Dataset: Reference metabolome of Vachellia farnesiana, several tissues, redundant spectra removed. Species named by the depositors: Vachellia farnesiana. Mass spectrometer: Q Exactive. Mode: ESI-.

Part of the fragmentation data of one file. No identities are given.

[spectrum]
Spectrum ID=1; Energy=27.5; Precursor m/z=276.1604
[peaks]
134.0965;37.2
190.1229;100.0
191.1267;5.3
276.1602;15.0

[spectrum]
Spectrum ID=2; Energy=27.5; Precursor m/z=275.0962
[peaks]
96.9588;100.0
275.0955;38.9

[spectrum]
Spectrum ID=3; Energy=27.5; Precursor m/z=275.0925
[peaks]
96.9588;9.1
105.0334;9.9
117.0338;3.8
133.0284;18.3
134.0363;47.4
135.0445;11.2
159.0442;4.4
161.0235;4.7
162.0313;19.9
172.0522;10.1
173.0601;8.1
180.0658;4.9
187.0405;6.0
187.0757;100.0
188.0796;6.3
201.0548;9.9
202.0628;20.2
231.1022;53.7
275.0922;46.8

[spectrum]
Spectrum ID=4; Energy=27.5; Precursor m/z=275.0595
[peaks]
96.9589;100.0
275.0594;67.0

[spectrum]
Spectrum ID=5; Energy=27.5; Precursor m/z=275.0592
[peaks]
96.9589;100.0
275.0595;56.3

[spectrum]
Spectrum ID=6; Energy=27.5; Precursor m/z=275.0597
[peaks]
79.9560;22.7
80.9638;1.3
96.9589;15.2
110.9747;3.6
141.9571;1.4
165.0912;15.6
166.0946;0.9
195.1020;1.0
275.0594;100.0

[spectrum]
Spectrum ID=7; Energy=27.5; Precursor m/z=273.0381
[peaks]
78.9577;16.8
110.9839;14.9
126.9873;5.3
128.8911;14.8
130.8882;100.0
131.8888;5.5
154.9052;24.1
168.9980;6.5
230.8618;3.5
241.0114;5.7
273.0381;28.2

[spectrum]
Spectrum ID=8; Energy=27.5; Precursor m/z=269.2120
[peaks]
59.0124;1.2
68.0241;0.8
70.0675;1.3
71.0126;0.9
79.9559;0.6
96.9589;0.7
99.0070;0.5
113.0963;2.1
132.9807;0.6
137.0962;0.5
139.1118;0.6
155.1068;15.0
164.9301;0.5
166.9094;1.2
184.9202;1.0
186.8550;0.8
186.9555;1.9
208.9208;0.5
225.2226;0.5
226.9312;1.2
233.1897;0.5
242.0324;0.5
251.2014;13.4
251.2275;0.7
252.2038;0.9
267.1967;1.0
269.2121;100.0

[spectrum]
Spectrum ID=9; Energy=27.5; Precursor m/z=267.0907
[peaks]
96.9589;100.0
223.0639;30.7
267.0910;29.8

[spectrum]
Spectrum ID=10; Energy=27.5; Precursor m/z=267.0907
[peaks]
96.9589;100.0
187.1334;12.6
267.0907;56.2

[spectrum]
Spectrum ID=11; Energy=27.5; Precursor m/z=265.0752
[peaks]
96.9589;100.0
265.0750;37.5

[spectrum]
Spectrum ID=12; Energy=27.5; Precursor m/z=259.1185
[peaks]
59.0125;77.8
73.0282;47.2
83.0490;3.2
97.0646;5.3
123.0807;8.6
125.0598;19.1
141.0912;4.6
167.0710;6.7
185.0812;100.0
186.0847;5.5
197.1177;12.6
199.0969;12.4
215.1289;3.9
241.1072;5.9
259.1186;71.5

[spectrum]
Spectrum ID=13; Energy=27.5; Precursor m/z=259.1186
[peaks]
59.0125;58.2
73.0282;39.5
97.0646;4.4
123.0805;6.9
125.0598;16.9
141.0908;3.7
167.0703;7.5
185.0812;100.0
186.0845;6.5
197.1179;10.8
199.0969;11.1
241.1075;3.1
259.1186;59.6

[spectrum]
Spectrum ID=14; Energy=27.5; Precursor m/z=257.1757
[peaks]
57.0332;6.2
58.0046;1.4
59.0125;35.0
69.0332;1.1
71.0125;28.1
71.0489;8.7
73.0282;22.9
81.0332;2.3
83.0490;6.5
85.0284;2.1
85.0645;1.5
97.0283;9.1
99.0441;2.7
101.0596;11.4
115.0390;2.9
127.0386;1.9
145.0496;17.3
167.1431;2.1
193.1591;2.5
195.1746;1.6
221.1540;1.5
221.8423;1.5
239.1650;16.9
240.1684;1.5
257.1757;100.0

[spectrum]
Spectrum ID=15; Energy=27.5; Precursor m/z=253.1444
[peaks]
57.0332;10.8
58.0046;4.6
59.0125;83.0
69.0333;9.8
71.0126;10.1
73.0283;5.2
83.0492;5.3
89.0232;8.5
95.0493;5.1
97.0648;22.0
101.0232;6.2
109.0647;10.4
111.0804;77.7
123.0807;6.1
127.0755;6.6
135.0804;11.0
137.0963;4.8
139.0751;8.2
141.0548;100.0
142.0579;5.4
143.0703;10.6
155.0706;20.0
173.1329;17.3
191.1435;22.7
207.1383;6.6
209.1187;7.3
235.1343;19.2
253.1444;46.8

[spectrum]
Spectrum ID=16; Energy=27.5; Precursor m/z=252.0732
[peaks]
59.0125;5.7
79.9560;100.0
188.1106;8.5
252.0732;40.4

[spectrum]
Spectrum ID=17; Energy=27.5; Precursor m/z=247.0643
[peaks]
96.9589;100.0

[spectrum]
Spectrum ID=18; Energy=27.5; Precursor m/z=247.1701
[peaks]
184.0013;0.5
220.1697;1.2
231.1385;0.5
247.1700;100.0

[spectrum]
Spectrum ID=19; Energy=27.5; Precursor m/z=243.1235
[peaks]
71.0489;3.5
97.0281;4.0
99.0076;18.9
125.0961;5.3
163.1120;6.0
181.1225;16.8
199.1333;16.7
207.1020;33.0
208.1049;2.1
225.1126;68.2
226.1160;4.0
243.1234;100.0

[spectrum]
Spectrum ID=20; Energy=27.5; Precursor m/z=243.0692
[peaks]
96.9589;100.0
243.0693;10.3

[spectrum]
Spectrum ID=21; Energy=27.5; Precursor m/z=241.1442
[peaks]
59.0125;100.0
241.1441;41.8

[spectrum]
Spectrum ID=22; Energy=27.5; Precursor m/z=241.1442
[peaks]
59.0125;100.0
241.1442;26.7

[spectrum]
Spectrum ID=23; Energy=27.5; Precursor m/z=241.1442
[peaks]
59.0125;100.0
241.1447;35.4

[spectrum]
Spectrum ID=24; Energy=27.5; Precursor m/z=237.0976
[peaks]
55.0175;12.4
57.0332;11.3
59.0125;85.5
68.0241;22.8
71.0126;87.4
73.0282;36.5
83.0124;10.1
84.9892;7.3
85.0282;59.2
87.0072;7.3
89.0230;17.4
99.0075;16.2
99.8978;7.6
101.0231;100.0
113.0232;44.0
120.8839;7.2
135.9909;6.3
141.0913;6.5
141.1485;6.6
159.0284;9.6
161.0447;44.7
162.9123;6.5
224.7643;9.7
237.0979;21.8

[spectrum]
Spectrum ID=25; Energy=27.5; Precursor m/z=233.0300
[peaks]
57.0331;9.3
59.0125;100.0
61.9998;6.1
67.0176;7.4
71.0126;45.4
73.0282;10.5
83.0489;8.8
85.0281;15.2
87.0075;11.3
93.0333;13.0
96.9589;21.1
99.0073;39.0
101.0230;11.3
102.0697;6.6
111.0076;17.9
117.8907;6.1
125.0343;6.6
129.0180;19.6
132.9954;39.2
139.0756;8.3
143.0454;13.2
153.0655;15.2
173.0448;11.3
173.0808;15.2
203.0914;14.5
215.0918;20.8

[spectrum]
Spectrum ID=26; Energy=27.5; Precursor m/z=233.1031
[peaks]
59.0125;64.0
74.9894;5.8
93.0001;6.2
134.9930;7.7
149.0086;74.6
150.0083;5.1
161.0633;4.6
188.9850;6.7
217.0716;95.2
218.0729;11.9
233.1030;100.0

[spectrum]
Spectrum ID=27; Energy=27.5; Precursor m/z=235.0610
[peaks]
123.0440;10.5
146.0363;5.9
147.0442;6.0
149.0234;4.9
190.0264;25.6
191.0342;70.8
192.0378;5.1
235.0608;100.0

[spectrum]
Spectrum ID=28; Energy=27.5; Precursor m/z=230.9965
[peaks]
136.0156;14.8
151.0391;100.0
152.0425;5.6
230.9964;15.7

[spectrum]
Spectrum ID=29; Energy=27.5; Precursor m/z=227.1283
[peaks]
57.0332;5.0
83.0489;6.2
95.0490;4.2
97.0647;24.6
133.1013;3.6
151.1118;100.0
152.1152;7.5
183.1383;3.7
195.1019;11.1
209.1178;11.5
213.1127;4.4
227.1284;18.2

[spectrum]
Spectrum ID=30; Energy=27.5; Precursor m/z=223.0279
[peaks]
59.0125;1.8
59.9659;0.9
71.0125;0.5
74.9894;12.4
75.9610;1.0
93.0001;13.3
149.0087;13.4
150.0090;0.7
150.9880;0.8
193.0132;0.5
206.9964;5.5
207.9972;0.7
208.0364;0.6
223.0278;100.0

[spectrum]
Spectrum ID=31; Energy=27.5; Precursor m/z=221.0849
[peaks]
59.0125;5.3
133.0682;100.0
134.0719;5.0
221.0846;21.4

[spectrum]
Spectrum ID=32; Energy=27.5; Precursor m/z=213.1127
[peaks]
135.0805;21.9
137.0962;100.0
138.0995;6.7
213.1129;6.2

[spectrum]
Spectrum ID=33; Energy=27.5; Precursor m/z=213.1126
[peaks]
151.1119;12.0
169.1225;100.0
170.1260;6.2
213.1126;14.8

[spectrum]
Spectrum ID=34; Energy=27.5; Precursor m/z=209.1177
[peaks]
59.0125;100.0
109.0649;3.2
121.0284;8.0
165.1276;4.2
209.1176;18.1

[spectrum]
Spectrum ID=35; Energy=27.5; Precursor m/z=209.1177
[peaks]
59.0125;15.3
121.0284;36.8
122.0318;2.2
124.0392;2.2
164.9404;9.0
209.1176;100.0

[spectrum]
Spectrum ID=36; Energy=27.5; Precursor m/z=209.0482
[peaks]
57.0331;5.2
58.9947;100.0
71.0124;12.8
72.9918;10.6
73.0105;10.3
73.9818;5.3
74.9897;51.8
79.9560;3.1
80.9638;3.7
85.0282;37.2
87.0073;10.1
89.0231;4.5
96.9588;4.2
103.0206;3.1
121.0319;37.4
124.0394;3.5
129.0182;4.3
135.9822;4.8
136.9904;25.2
142.9976;11.4
191.0187;5.8
191.0372;5.9
209.0481;21.1

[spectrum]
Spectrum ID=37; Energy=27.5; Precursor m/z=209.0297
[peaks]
57.0332;9.5
59.0125;13.2
71.0126;19.3
72.9918;5.3
75.0075;4.6
85.0282;100.0
87.0075;3.6
89.0233;10.6
111.0077;7.7
129.0182;8.1
133.0132;10.7
147.0289;4.3
191.0191;26.1
209.0296;29.2

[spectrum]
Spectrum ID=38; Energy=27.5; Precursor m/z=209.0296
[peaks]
57.0332;11.2
59.0125;12.5
71.0125;26.9
72.9918;6.8
75.0074;6.5
85.0282;100.0
86.0315;3.6
89.0232;8.1
111.0077;5.8
129.0183;7.2
133.0133;9.3
147.0293;4.8
191.0189;27.3
209.0294;25.2

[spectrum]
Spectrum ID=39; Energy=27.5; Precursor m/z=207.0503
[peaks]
57.0331;0.9
59.0124;2.4
69.0330;0.7
71.0125;3.4
72.9918;5.1
73.0282;2.6
81.0333;2.7
83.0127;0.6
83.0489;2.0
85.0282;16.3
86.0315;0.5
87.0075;3.9
95.0126;1.1
97.0283;1.0
99.0076;6.5
99.0440;2.0
101.0232;7.6
108.0203;1.2
109.0284;10.4
110.0316;0.5
117.0182;2.7
125.0233;1.6
127.0391;6.3
129.0183;13.3
143.0339;0.5
147.0291;1.5
189.0399;1.2
207.0504;100.0

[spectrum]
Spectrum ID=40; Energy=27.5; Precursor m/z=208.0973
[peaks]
57.0331;3.7
59.0124;5.6
70.8997;5.0
71.0125;18.1
75.0076;3.5
85.0282;48.5
89.0235;5.3
93.0334;6.6
96.9587;11.1
102.0549;6.7
119.0491;66.1
120.0528;4.0
121.0285;3.9
129.0181;3.1
133.0131;4.2
147.0288;3.4
163.0391;100.0
164.0425;5.4
164.0702;3.3
165.0222;3.2
191.0189;12.0
208.0971;58.0

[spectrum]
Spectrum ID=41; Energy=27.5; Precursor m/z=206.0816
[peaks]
58.0285;38.1
70.0285;12.8
72.0078;6.9
85.0281;3.8
91.0540;5.7
129.0182;4.1
147.0442;38.8
164.0708;100.0
165.0742;5.4
190.9981;5.8
206.0815;33.8

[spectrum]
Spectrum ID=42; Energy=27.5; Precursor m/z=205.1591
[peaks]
162.8928;0.5
189.1278;2.2
205.1591;100.0

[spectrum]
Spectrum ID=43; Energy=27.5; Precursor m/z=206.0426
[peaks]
57.0333;6.4
58.0285;21.5
59.0125;46.3
68.9968;11.3
71.0125;23.6
72.0077;6.3
72.9918;35.8
75.0076;16.0
84.9918;6.0
85.0283;7.0
87.0075;68.7
99.0076;19.0
100.9869;9.8
101.0234;9.3
103.0024;11.4
108.9365;14.4
112.9870;16.4
115.0026;6.9
116.0061;5.9
118.0321;19.7
129.0183;21.4
130.9975;100.0
142.9977;10.2
144.0060;20.8
145.0134;54.6
157.0134;19.6
164.9261;13.8
206.0421;25.0

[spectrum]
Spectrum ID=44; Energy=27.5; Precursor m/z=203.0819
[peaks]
72.0077;23.3
74.0235;27.4
116.0495;100.0
117.0529;6.2
130.0647;3.7
142.0651;24.6
159.0918;21.5
186.0550;3.8
203.0820;63.9

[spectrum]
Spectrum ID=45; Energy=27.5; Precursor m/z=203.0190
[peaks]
58.0285;87.8
59.0125;11.7
69.0333;88.9
69.8806;8.4
71.0126;75.4
72.9918;25.2
75.0073;16.3
84.0443;15.4
85.0283;48.4
87.0074;23.0
95.0124;9.1
97.0284;100.0
98.0599;18.0
100.0392;47.2
108.0445;9.8
110.0598;10.3
113.0232;8.4
114.0550;16.4
115.0028;15.2
116.0707;50.1
124.0753;9.5
138.0547;12.4
140.0709;46.1
141.0182;24.3
158.0815;76.4
162.0763;12.1
186.0762;31.2
203.0193;85.7

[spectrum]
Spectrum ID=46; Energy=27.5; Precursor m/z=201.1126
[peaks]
57.0332;7.2
59.0125;31.2
65.0132;3.1
99.9246;3.1
111.0805;5.6
132.0555;3.8
139.1119;94.1
140.1152;6.4
141.9351;3.4
174.0659;3.7
175.0616;3.9
183.1019;29.5
201.1126;100.0

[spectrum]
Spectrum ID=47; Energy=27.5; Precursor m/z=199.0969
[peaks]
73.0282;3.4
137.0962;8.9
155.1068;100.0
156.1102;7.6
199.0971;5.3

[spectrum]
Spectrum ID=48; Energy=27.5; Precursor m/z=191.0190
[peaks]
57.0332;4.7
85.0282;25.7
87.0075;38.3
111.0076;100.0
112.0110;4.3
129.0183;6.4
191.0191;13.4

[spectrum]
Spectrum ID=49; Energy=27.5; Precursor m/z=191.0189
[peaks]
57.0332;6.8
85.0282;34.0
87.0075;47.9
111.0076;100.0
112.0110;3.6
129.0182;5.4
191.0191;8.5

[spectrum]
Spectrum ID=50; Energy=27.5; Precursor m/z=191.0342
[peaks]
85.0282;6.6
87.0075;9.4
111.0076;19.1
121.0284;100.0
122.0317;5.2
147.0441;7.0
191.0346;6.5

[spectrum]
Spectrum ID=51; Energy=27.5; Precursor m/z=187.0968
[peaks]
57.0333;3.8
97.0647;12.7
123.0805;6.6
125.0961;100.0
126.0995;6.7
187.0969;39.9
